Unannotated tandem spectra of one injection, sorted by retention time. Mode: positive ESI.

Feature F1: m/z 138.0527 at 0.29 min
93.047;0.15
95.062;0.08
97.039;0.04
121.040;1.00
122.044;0.04
138.052;0.62

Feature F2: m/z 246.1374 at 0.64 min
86.089;0.28
113.033;0.20
130.051;0.19
132.104;0.29
174.019;0.22
182.120;0.30
183.113;0.32
200.033;0.23
200.130;0.93
227.103;0.22
228.093;0.20
228.125;0.37
229.115;1.00
230.112;0.42

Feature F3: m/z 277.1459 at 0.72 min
86.098;0.31
87.033;0.28
115.046;0.31
132.102;0.48
143.060;0.25
144.109;0.45
161.067;0.29
171.114;0.23
210.111;0.23
212.128;0.23
214.139;0.28
230.135;1.00
258.135;0.72
277.149;0.69

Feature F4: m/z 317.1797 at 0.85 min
83.054;0.65
121.066;0.46
129.106;0.49
136.048;0.48
143.120;0.55
153.040;0.58
171.114;0.75
173.128;0.83
175.119;0.49
199.111;0.58
217.118;0.63
280.134;0.68
301.005;1.00
315.191;0.75

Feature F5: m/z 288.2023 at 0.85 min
86.099;0.09
169.150;0.07
171.112;0.12
172.065;0.07
175.119;0.07
185.134;0.08
201.120;0.08
207.015;0.05
228.173;0.06
229.154;0.08
254.161;0.07
271.182;0.11
272.127;0.05
288.201;1.00

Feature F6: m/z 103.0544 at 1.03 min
84.960;0.06
103.055;1.00

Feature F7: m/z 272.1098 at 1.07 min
111.055;0.04
116.071;0.03
126.030;0.03
127.087;0.03
133.059;0.04
174.096;0.05
185.127;0.04
189.054;0.04
200.107;0.04
226.124;0.03
254.118;0.03
255.109;0.05
255.145;0.04
272.110;1.00

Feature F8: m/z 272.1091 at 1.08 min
86.096;0.04
100.078;0.04
116.071;0.08
123.048;0.04
136.984;0.04
139.999;0.04
155.077;0.03
159.029;0.08
173.091;0.07
236.053;0.04
251.145;0.04
255.135;0.05
267.081;0.04
272.110;1.00

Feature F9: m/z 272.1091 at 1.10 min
116.071;0.10
128.065;0.04
137.047;0.05
142.069;0.04
156.064;0.04
159.028;0.06
173.090;0.12
184.102;0.04
185.149;0.04
199.140;0.05
225.139;0.05
255.103;0.10
255.149;0.05
272.109;1.00

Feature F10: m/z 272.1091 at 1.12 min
116.071;0.10
130.100;0.03
136.043;0.03
142.971;0.03
165.080;0.02
172.942;0.04
173.043;0.03
175.115;0.03
224.928;0.02
225.024;0.03
253.054;0.03
253.141;0.04
270.160;0.04
272.108;1.00

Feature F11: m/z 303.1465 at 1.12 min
110.071;0.25
116.070;0.26
125.017;0.15
127.087;0.17
143.118;0.25
175.107;0.21
182.039;0.15
186.087;0.30
204.986;0.17
215.089;0.25
263.023;0.23
286.174;0.20
286.911;0.19
303.144;1.00

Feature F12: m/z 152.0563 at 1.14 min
135.028;0.13
140.037;0.04
146.027;0.04
152.055;1.00

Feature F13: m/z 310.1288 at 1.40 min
81.071;0.20
97.104;0.20
119.072;0.16
121.103;0.26
136.076;0.29
165.059;0.21
182.053;0.17
204.082;0.17
263.249;0.29
264.122;0.27
265.130;0.16
265.251;0.27
292.118;0.34
310.124;1.00

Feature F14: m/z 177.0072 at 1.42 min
76.039;0.60
83.053;0.47
94.066;0.53
102.094;0.64
131.001;0.60
132.086;0.85
134.991;0.49
136.950;0.51
149.011;1.00
153.036;0.81
160.040;0.68
160.079;0.64
167.020;0.94
169.096;0.60

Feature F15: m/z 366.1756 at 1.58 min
101.074;0.12
110.073;0.17
118.086;0.10
123.055;0.54
140.081;0.12
223.112;0.12
226.116;0.16
251.114;0.65
252.088;0.11
252.109;0.14
329.168;0.10
364.110;0.17
364.168;0.11
366.178;1.00

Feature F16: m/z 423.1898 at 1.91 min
104.053;1.00
129.066;0.12
136.074;0.13
143.083;0.12
147.077;0.17
166.087;0.13
209.092;0.15
249.125;0.53
288.101;0.36
306.112;0.27
404.216;0.13
405.175;0.31
421.214;0.17
423.193;0.79

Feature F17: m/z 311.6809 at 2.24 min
86.097;0.89
116.069;0.69
117.069;0.37
120.081;1.00
129.101;0.52
130.086;0.54
136.039;0.44
136.076;0.81
147.114;0.47
182.116;0.75
199.107;0.44
249.133;0.42
269.160;0.37
310.146;0.63

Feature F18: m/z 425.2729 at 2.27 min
86.099;0.12
116.070;0.13
120.079;0.05
213.122;1.00
214.126;0.05
217.120;0.07
229.153;0.06
314.164;0.06
326.206;0.06
389.177;0.06
407.177;0.06
423.234;0.07
423.253;0.07
425.275;0.27

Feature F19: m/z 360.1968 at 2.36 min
86.099;0.42
116.071;0.63
120.080;0.28
183.091;0.24
200.139;0.51
201.124;0.17
213.159;0.19
217.134;0.27
221.130;0.42
228.135;0.39
229.152;0.83
247.120;0.61
358.173;0.36
360.196;1.00

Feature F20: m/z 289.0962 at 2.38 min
86.097;0.16
116.069;0.12
129.099;0.05
130.064;0.04
132.102;0.05
133.037;0.05
154.124;0.07
160.077;0.07
165.102;0.06
182.120;0.06
231.118;0.04
269.187;0.04
287.158;0.12
289.096;1.00

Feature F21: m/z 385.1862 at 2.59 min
86.097;0.12
116.072;0.16
123.055;0.43
127.087;0.18
155.081;0.28
215.135;0.08
220.105;0.06
240.172;0.12
263.137;0.45
268.163;0.32
269.167;0.06
383.189;0.11
383.231;0.17
385.186;1.00

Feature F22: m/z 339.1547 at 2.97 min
86.098;0.38
119.051;0.19
121.083;0.13
132.102;0.14
183.147;0.12
208.060;1.00
229.150;0.21
269.198;0.17
293.178;0.14
305.208;0.20
337.129;0.18
337.162;0.33
337.186;0.26
339.157;0.22

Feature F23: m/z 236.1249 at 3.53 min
85.065;0.07
95.085;0.07
130.060;0.07
135.051;0.07
139.072;0.07
156.064;0.08
161.128;0.10
189.006;0.07
193.105;0.08
209.023;0.10
213.081;0.10
213.158;0.09
214.082;0.10
236.126;1.00

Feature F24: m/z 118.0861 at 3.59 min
116.971;0.07
117.846;0.05
118.065;0.12
118.086;1.00
118.121;0.06

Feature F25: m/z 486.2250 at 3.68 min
116.073;0.04
120.078;0.04
173.129;0.04
182.079;0.06
194.119;0.05
203.051;0.09
233.141;0.03
243.078;0.08
263.134;0.04
304.119;0.04
345.140;0.08
349.137;0.13
484.306;1.00
486.228;0.05

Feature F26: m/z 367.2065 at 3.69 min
86.097;0.43
131.049;0.44
145.103;0.54
155.089;0.36
169.128;0.50
185.092;0.49
218.154;0.37
270.109;0.92
322.183;0.54
347.184;0.40
365.096;0.42
365.164;0.42
365.191;0.58
367.201;1.00

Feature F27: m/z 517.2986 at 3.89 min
126.022;0.12
129.104;0.07
213.121;0.06
323.197;0.05
337.255;0.05
420.245;0.10
421.242;0.05
462.264;0.10
480.277;0.34
481.282;0.14
514.299;0.04
515.236;0.04
515.277;0.06
517.299;1.00

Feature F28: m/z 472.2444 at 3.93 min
180.101;0.59
181.107;0.10
229.157;0.17
277.217;0.10
293.204;0.10
303.173;0.26
304.172;0.11
345.146;0.11
347.158;0.37
348.158;0.10
451.165;0.26
470.216;0.11
470.256;0.10
472.242;1.00

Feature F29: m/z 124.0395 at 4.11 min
80.052;0.09
124.040;1.00

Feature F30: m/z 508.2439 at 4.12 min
120.081;0.37
121.088;0.27
168.104;0.64
180.098;0.82
213.119;0.36
217.100;0.46
218.120;0.57
245.131;0.27
246.109;0.67
308.145;0.28
351.172;0.31
393.183;1.00
481.248;0.31
506.248;0.45

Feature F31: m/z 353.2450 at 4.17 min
116.070;0.25
131.087;0.20
133.101;0.17
157.100;0.15
171.116;0.16
183.120;0.16
191.107;0.19
195.121;0.26
227.180;0.19
312.204;0.20
317.177;0.21
333.201;0.16
351.214;0.20
353.242;1.00

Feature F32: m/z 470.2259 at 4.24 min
147.116;0.04
162.088;0.04
180.104;0.07
258.135;0.04
284.126;0.06
285.123;0.06
327.131;0.04
345.144;1.00
346.147;0.23
347.151;0.04
467.255;0.04
468.250;0.07
468.306;0.04
470.229;0.42

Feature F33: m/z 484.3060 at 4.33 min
197.131;0.09
243.139;0.39
297.184;0.09
307.243;0.31
308.244;0.09
335.237;0.13
353.247;0.81
354.249;0.15
371.259;0.34
387.253;0.09
389.267;0.25
407.279;0.12
469.221;0.20
484.308;1.00

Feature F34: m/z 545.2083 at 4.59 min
116.070;0.14
159.093;0.12
180.103;0.12
303.123;0.12
355.258;0.16
356.261;0.13
373.275;0.17
393.205;0.23
411.223;0.20
429.230;0.24
429.298;0.18
451.321;0.17
527.205;0.77
545.205;1.00

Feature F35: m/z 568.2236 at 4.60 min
355.259;0.09
393.208;0.23
411.220;0.54
412.226;0.13
429.231;0.26
430.235;0.10
447.238;0.23
465.251;0.13
509.185;0.12
527.199;0.63
528.202;0.15
545.207;1.00
546.208;0.18
547.210;0.08

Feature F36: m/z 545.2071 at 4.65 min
163.112;0.16
373.275;0.13
393.207;0.14
410.183;0.16
411.217;0.34
429.230;0.13
429.298;1.00
430.305;0.22
447.241;0.28
509.178;0.13
527.201;0.43
543.169;0.21
543.329;0.12
545.208;0.54

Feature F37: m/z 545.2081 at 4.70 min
300.179;0.10
355.259;0.19
356.263;0.17
373.272;0.22
411.219;0.26
411.295;0.14
429.233;0.27
429.297;1.00
430.236;0.10
430.305;0.24
465.241;0.09
526.284;0.10
527.204;0.30
545.209;0.33

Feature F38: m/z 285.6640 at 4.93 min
85.066;0.09
171.035;0.09
197.109;0.10
203.053;0.13
206.113;0.23
215.118;0.35
224.125;1.00
233.130;0.72
242.135;0.64
251.138;0.35
254.146;0.19
260.146;0.73
263.148;0.21
272.154;0.43

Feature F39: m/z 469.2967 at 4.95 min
355.261;0.94
410.257;0.52
411.222;0.29
419.262;0.65
419.762;0.27
428.267;0.28
429.231;0.84
431.273;0.26
446.280;0.57
447.241;1.00
457.785;0.85
458.285;0.29
465.252;0.73
466.253;0.26

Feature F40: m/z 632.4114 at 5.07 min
353.252;0.27
355.259;1.00
356.264;0.45
373.272;0.98
411.226;0.47
427.220;0.26
429.217;0.26
445.227;0.31
447.235;0.45
465.249;0.32
466.256;0.29
481.253;0.38
630.369;0.29
632.414;0.96

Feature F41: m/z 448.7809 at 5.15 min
355.259;0.11
389.273;0.10
419.255;0.12
427.263;0.14
429.226;0.26
431.319;0.10
436.270;0.13
437.275;0.34
437.776;0.16
446.233;0.13
446.276;1.00
446.778;0.31
447.243;0.71
447.276;0.54

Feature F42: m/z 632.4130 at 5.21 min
337.250;0.05
355.262;0.20
356.266;0.05
373.274;0.08
411.218;0.08
429.234;0.18
430.237;0.07
446.280;0.06
447.240;0.39
448.251;0.11
465.250;0.10
466.258;0.06
483.257;0.05
632.412;1.00

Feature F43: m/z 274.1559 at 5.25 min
113.965;0.36
166.084;0.36
213.108;0.41
224.128;0.43
227.132;0.44
232.112;0.42
233.131;0.96
234.133;0.63
254.146;0.68
260.119;0.37
260.153;0.57
263.147;1.00
263.960;0.45
272.151;0.46

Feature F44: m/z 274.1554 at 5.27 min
113.964;0.18
154.989;0.19
202.029;0.12
206.115;0.12
209.082;0.12
224.124;0.90
233.126;0.17
242.133;0.23
243.134;0.17
245.151;0.15
254.095;0.13
263.145;0.29
272.157;1.00
274.159;0.21

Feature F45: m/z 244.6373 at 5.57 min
143.055;0.05
145.101;0.07
157.023;0.07
173.081;0.06
174.093;0.05
190.095;0.06
196.097;0.06
215.121;0.09
215.957;0.06
217.110;0.06
224.125;0.72
233.127;0.39
234.130;0.12
242.136;1.00

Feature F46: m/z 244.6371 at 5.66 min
95.066;0.18
120.093;0.15
120.995;0.14
167.019;0.16
176.077;0.16
183.085;0.23
185.042;0.20
206.119;0.16
212.089;0.18
215.116;0.34
224.122;0.15
233.129;1.00
242.137;0.64
242.219;0.17

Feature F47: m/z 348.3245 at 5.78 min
90.045;0.06
91.056;0.21
95.085;0.05
129.102;0.04
141.068;0.04
164.062;0.05
179.145;0.05
256.261;0.33
286.202;0.08
311.201;0.05
329.245;0.23
330.254;0.06
346.215;0.12
348.322;1.00

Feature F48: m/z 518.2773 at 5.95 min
132.105;0.08
413.238;0.44
414.238;0.12
431.245;0.44
432.245;0.12
449.253;0.45
467.271;0.33
468.266;0.08
495.259;1.00
496.272;0.24
515.290;0.11
515.370;0.17
516.352;0.09
516.383;0.10

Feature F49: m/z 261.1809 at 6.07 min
84.081;0.05
85.026;0.05
130.088;0.07
159.040;0.03
187.044;0.04
190.166;0.04
205.107;0.05
237.142;0.08
244.113;0.04
246.117;0.05
251.123;0.11
253.114;0.05
257.112;0.04
261.180;1.00

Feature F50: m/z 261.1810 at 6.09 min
99.079;0.06
119.085;0.05
149.012;0.09
185.884;0.05
217.088;0.07
226.046;0.05
235.140;0.05
239.057;0.05
239.109;0.06
245.166;0.05
248.119;0.06
249.122;0.05
253.139;0.07
261.182;1.00

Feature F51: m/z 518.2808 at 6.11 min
353.250;0.28
355.257;0.51
373.276;0.41
391.279;0.24
395.219;0.17
413.235;0.89
414.233;0.32
431.243;0.67
449.257;0.70
467.265;0.59
468.275;0.20
495.262;1.00
513.283;0.17
515.372;0.36

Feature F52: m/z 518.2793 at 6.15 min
337.255;0.21
355.260;0.40
373.266;0.21
413.233;0.38
414.237;0.23
431.247;0.87
449.253;0.50
467.270;0.46
468.264;0.26
495.262;1.00
503.362;0.22
515.293;0.27
516.295;0.23
516.349;0.21

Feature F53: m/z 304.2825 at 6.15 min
83.088;0.13
137.817;0.14
149.098;0.11
180.116;0.11
196.092;0.14
231.111;0.16
240.005;0.11
244.141;0.11
256.260;0.13
268.268;0.31
269.261;0.11
273.124;0.13
284.169;0.13
304.279;1.00

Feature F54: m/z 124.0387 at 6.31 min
113.020;0.04
124.040;1.00

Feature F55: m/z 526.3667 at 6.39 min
127.111;0.03
133.100;0.04
135.116;0.05
142.026;1.00
147.119;0.05
159.115;0.04
161.133;0.05
285.239;0.04
367.337;0.12
368.341;0.08
385.342;0.12
386.350;0.04
524.382;0.05
526.359;0.07

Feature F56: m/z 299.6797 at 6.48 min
133.102;0.17
215.121;0.15
219.059;0.18
219.109;0.14
224.121;0.35
229.133;0.32
233.131;0.17
236.114;0.13
247.147;0.56
256.147;1.00
262.257;0.27
265.155;0.43
280.262;0.44
283.168;0.21

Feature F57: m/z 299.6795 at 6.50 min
135.079;0.25
165.075;0.31
190.964;0.20
215.115;0.16
223.164;0.22
224.123;0.22
238.135;0.21
247.141;0.34
256.148;1.00
265.152;0.27
268.160;0.30
280.261;0.40
287.123;0.21
289.163;0.22

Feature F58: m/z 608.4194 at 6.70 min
215.181;0.06
357.278;1.00
358.282;0.25
395.229;0.09
413.234;0.12
429.227;0.07
431.244;0.26
447.242;0.14
449.255;0.35
450.260;0.14
467.265;0.18
599.414;0.08
599.920;0.08
608.421;0.89

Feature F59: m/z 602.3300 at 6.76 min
170.081;0.09
188.090;0.41
206.099;0.08
220.036;0.12
299.258;1.00
300.260;0.18
357.277;0.15
500.278;0.09
518.289;0.32
519.285;0.07
566.309;0.20
584.314;0.21
585.319;0.07
602.328;0.86

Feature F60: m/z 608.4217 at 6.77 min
285.243;0.12
313.230;0.09
357.278;1.00
358.279;0.24
413.234;0.19
431.244;0.36
432.248;0.09
447.240;0.17
449.255;0.53
450.254;0.15
465.255;0.09
467.267;0.15
599.414;0.08
608.420;0.84

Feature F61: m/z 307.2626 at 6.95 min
95.088;0.45
96.092;0.29
109.103;0.34
123.116;0.24
149.012;0.25
224.122;0.21
243.210;0.25
246.125;0.29
254.120;0.31
255.213;0.23
276.136;0.38
288.139;0.43
291.282;0.22
307.266;1.00

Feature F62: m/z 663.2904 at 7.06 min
81.071;0.04
119.085;0.04
155.010;0.20
234.974;0.04
247.058;0.10
247.100;0.05
290.990;0.04
309.009;0.08
337.272;1.00
338.277;0.20
473.266;0.06
645.282;0.15
661.398;0.06
663.295;0.26

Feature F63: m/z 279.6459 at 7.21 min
93.077;0.19
104.112;0.35
133.091;0.23
136.931;0.22
151.076;0.24
158.030;0.20
177.130;0.20
180.960;0.25
184.073;1.00
233.081;0.29
233.128;0.23
240.092;0.47
246.989;0.20
273.074;0.25

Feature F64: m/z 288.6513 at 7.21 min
79.055;0.45
127.152;0.45
141.092;0.62
147.063;0.45
172.948;0.41
176.032;0.44
187.071;0.44
216.971;0.45
237.991;0.50
255.065;1.00
256.005;0.80
257.262;0.39
273.210;0.62
278.146;0.74

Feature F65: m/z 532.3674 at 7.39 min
81.071;0.03
137.131;0.02
149.131;0.01
155.082;0.02
201.068;0.20
202.070;0.02
203.061;0.01
213.119;0.02
226.130;0.02
260.116;0.07
471.247;0.01
529.368;0.01
530.318;0.01
532.367;1.00

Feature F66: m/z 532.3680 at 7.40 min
81.072;0.02
201.067;0.11
212.114;0.01
213.119;0.03
226.129;0.01
243.089;0.03
258.101;0.02
260.117;0.03
313.272;0.01
513.353;0.02
529.320;0.02
530.364;0.02
530.391;0.02
532.367;1.00

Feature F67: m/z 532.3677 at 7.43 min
137.129;0.02
149.126;0.02
155.081;0.03
195.005;0.02
201.070;0.15
213.122;0.02
226.132;0.02
260.121;0.04
515.334;0.02
529.351;0.05
530.325;0.02
530.364;0.03
530.415;0.03
532.369;1.00

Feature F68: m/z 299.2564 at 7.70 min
81.071;0.69
83.084;1.00
95.088;0.92
136.935;0.55
139.145;0.51
147.116;0.55
153.129;0.71
175.145;0.53
184.075;1.00
185.132;0.52
207.173;0.49
281.235;0.64
290.167;0.90
299.257;0.55

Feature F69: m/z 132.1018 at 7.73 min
86.098;1.00
87.098;0.04
132.102;1.00

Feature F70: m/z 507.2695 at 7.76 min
176.992;0.11
184.072;0.31
195.003;0.19
269.036;0.07
313.273;0.33
314.275;0.09
327.293;0.04
445.264;0.05
446.267;0.05
504.268;0.04
504.290;0.05
504.342;0.10
505.347;0.12
507.268;1.00

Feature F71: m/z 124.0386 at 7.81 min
111.991;0.05
124.039;1.00

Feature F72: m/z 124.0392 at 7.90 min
123.054;0.13
123.093;0.09
124.039;1.00
124.086;0.57

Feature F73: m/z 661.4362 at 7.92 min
98.984;0.03
155.010;0.04
229.153;1.00
230.159;0.12
339.288;0.21
389.184;0.05
647.309;0.06
661.437;0.37

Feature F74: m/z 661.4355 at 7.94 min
229.153;1.00
230.158;0.16
337.273;0.03
339.287;0.12
389.185;0.07
661.439;0.31

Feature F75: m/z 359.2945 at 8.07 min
83.088;0.13
95.085;0.27
123.121;0.17
133.101;0.20
135.117;0.16
149.132;0.12
161.130;0.16
163.147;0.22
177.164;0.18
209.153;0.15
235.169;0.17
265.248;0.23
340.739;0.17
359.290;1.00

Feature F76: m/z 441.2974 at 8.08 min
82.072;0.01
84.080;0.02
121.100;0.02
144.046;0.01
157.102;0.01
189.141;0.01
274.173;0.01
330.998;0.01
403.291;0.01
423.369;0.01
424.361;0.01
438.521;0.01
439.376;0.02
441.296;1.00

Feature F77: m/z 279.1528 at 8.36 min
81.075;0.08
95.085;0.08
104.107;0.13
109.103;0.13
111.118;0.14
131.002;0.11
149.015;0.13
150.023;0.08
152.995;0.08
156.043;0.08
207.127;0.09
265.250;0.11
270.109;0.11
279.156;1.00

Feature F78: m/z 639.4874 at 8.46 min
313.276;0.09
321.210;0.31
322.212;0.05
339.220;1.00
340.221;0.12
341.227;0.04
345.233;0.05
357.230;0.96
358.235;0.12
375.241;0.37
376.246;0.07
639.486;0.80

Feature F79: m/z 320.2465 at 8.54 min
107.085;0.55
130.999;0.44
139.110;0.63
157.124;0.39
163.152;0.44
168.048;0.55
178.167;0.65
249.251;0.40
265.250;0.84
273.187;0.47
283.260;1.00
284.267;0.95
318.256;0.57
318.297;0.80

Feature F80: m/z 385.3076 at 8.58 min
109.102;0.12
111.116;0.12
120.092;0.15
128.870;0.13
135.117;0.18
175.040;0.13
211.150;0.17
243.209;0.16
245.160;0.14
300.285;0.14
338.350;0.13
339.217;0.14
357.224;0.14
385.302;1.00

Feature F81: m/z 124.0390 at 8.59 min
113.965;0.04
124.040;1.00

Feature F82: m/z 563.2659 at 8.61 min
132.099;0.09
221.135;0.11
283.259;0.08
393.213;0.08
431.215;0.08
445.236;0.17
504.248;0.22
506.250;0.08
543.311;0.08
543.411;0.17
552.383;0.12
561.340;0.16
561.394;0.42
563.270;1.00

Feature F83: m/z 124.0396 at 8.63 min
108.045;0.04
124.039;1.00

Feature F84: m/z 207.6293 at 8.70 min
148.953;0.14
149.066;0.16
165.098;0.12
168.109;0.26
169.103;0.18
178.112;0.33
179.179;0.14
185.019;0.10
187.114;0.52
191.076;0.11
196.121;1.00
197.124;0.11
203.183;0.11
205.121;0.14

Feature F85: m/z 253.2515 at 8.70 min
83.087;0.14
85.103;0.20
97.103;0.18
111.121;0.13
123.122;0.23
124.116;0.16
125.095;0.12
139.152;0.13
141.127;1.00
150.057;0.14
165.158;0.12
172.960;0.14
201.101;0.11
241.111;0.17

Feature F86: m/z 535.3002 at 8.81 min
95.083;0.03
104.110;0.05
176.992;0.10
184.073;0.14
195.001;0.18
219.145;0.03
261.217;0.04
341.303;0.19
443.261;0.05
532.338;0.07
532.379;0.06
533.291;0.03
533.381;0.06
535.301;1.00

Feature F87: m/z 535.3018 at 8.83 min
104.108;0.10
124.999;0.03
176.991;0.07
184.072;0.23
195.001;0.27
341.304;0.19
342.308;0.05
443.254;0.08
461.259;0.05
517.279;0.04
532.354;0.04
533.300;0.03
533.377;0.06
535.300;1.00

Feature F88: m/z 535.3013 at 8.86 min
104.110;0.05
176.992;0.11
184.072;0.17
195.001;0.15
269.039;0.05
341.306;0.15
342.306;0.05
461.260;0.04
514.353;0.02
532.369;0.07
533.327;0.03
533.377;0.09
533.435;0.03
535.301;1.00

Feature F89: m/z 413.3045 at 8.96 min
86.097;0.08
146.100;0.06
149.094;0.06
163.111;0.09
173.133;0.05
175.108;0.06
177.125;0.06
277.208;0.06
337.882;0.06
366.334;0.10
411.242;0.06
411.289;0.07
411.375;0.07
413.303;1.00

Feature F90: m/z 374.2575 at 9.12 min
119.088;0.03
131.001;0.09
149.011;0.09
151.018;0.03
167.019;0.05
197.116;0.04
206.126;0.08
245.224;0.04
248.149;0.03
263.235;0.11
319.192;0.03
337.203;0.39
338.204;0.08
374.258;1.00

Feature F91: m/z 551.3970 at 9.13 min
184.072;0.16
197.123;0.12
206.123;0.07
255.209;0.07
313.272;0.07
337.204;0.33
338.205;0.13
339.210;0.07
374.256;1.00
374.755;0.55
375.262;0.25
548.355;0.07
549.358;0.20
551.394;0.29

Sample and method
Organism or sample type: Mus musculus
Instrument: maXis
Sample: time: 5 months; treatment: high-fat diet; material: feces; method: reverse phase C18, ESI positive, maXis Impact HD; strain: FVB; extract: ethanol-water (9:1); health: NASH driven HCC, TGFbrko; antibiotics: none
Study: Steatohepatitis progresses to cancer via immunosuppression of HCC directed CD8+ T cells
